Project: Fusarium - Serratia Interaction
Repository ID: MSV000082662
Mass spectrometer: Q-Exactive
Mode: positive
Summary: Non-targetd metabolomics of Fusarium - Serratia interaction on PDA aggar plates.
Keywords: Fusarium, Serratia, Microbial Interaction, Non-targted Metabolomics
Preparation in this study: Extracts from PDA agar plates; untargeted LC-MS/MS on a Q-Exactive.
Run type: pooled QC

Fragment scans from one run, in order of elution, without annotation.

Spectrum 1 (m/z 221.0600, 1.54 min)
ProductMz | Relative intensity
221.058 | 999
186.089 | 403
90.976 | 168
185.081 | 154
108.067 | 39

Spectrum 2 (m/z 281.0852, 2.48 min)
ProductMz | Relative intensity
281.086 | 999
206.038 | 916
124.086 | 520
158.006 | 364
108.044 | 231
205.046 | 105
213.112 | 73
204.043 | 59
125.090 | 48
157.014 | 40
122.071 | 38

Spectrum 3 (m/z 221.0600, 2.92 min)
ProductMz | Relative intensity
221.058 | 999
186.089 | 372
185.081 | 136
90.976 | 41
108.068 | 35

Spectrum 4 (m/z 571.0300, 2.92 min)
ProductMz | Relative intensity
156.011 | 999
285.019 | 408
287.016 | 393
108.044 | 229
158.006 | 50

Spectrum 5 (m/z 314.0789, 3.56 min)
ProductMz | Relative intensity
314.079 | 999
156.076 | 270
157.080 | 225
158.006 | 220
159.010 | 203
246.105 | 164
108.044 | 154
109.047 | 128
221.020 | 43
220.017 | 38
158.081 | 37
231.082 | 35
156.011 | 31
157.014 | 28

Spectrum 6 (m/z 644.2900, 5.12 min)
ProductMz | Relative intensity
268.095 | 999
286.105 | 543
314.137 | 350

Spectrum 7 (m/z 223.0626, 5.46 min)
ProductMz | Relative intensity
149.023 | 999
158.972 | 275
140.961 | 199
164.081 | 186
112.966 | 186
223.062 | 179
167.105 | 70
199.993 | 48

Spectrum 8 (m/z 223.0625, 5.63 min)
ProductMz | Relative intensity
223.063 | 999
164.081 | 108
140.961 | 100
112.966 | 89
91.057 | 80
207.031 | 80
158.972 | 73
209.010 | 70
96.971 | 49
78.995 | 40

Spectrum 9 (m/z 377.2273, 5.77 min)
ProductMz | Relative intensity
156.138 | 999
336.119 | 189
100.075 | 112

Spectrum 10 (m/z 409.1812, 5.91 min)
ProductMz | Relative intensity
172.115 | 999
116.052 | 578
204.087 | 170

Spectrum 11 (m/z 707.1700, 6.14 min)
ProductMz | Relative intensity
707.167 | 999
91.057 | 220
358.066 | 192
361.025 | 159
357.065 | 151
301.057 | 81
362.023 | 70
359.065 | 63
287.005 | 60
299.058 | 59
360.066 | 55
432.086 | 55
356.069 | 52
286.008 | 47

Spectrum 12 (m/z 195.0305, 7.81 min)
ProductMz | Relative intensity
130.988 | 999
112.978 | 639
136.047 | 143
148.998 | 98
154.004 | 79
135.043 | 57
136.086 | 48
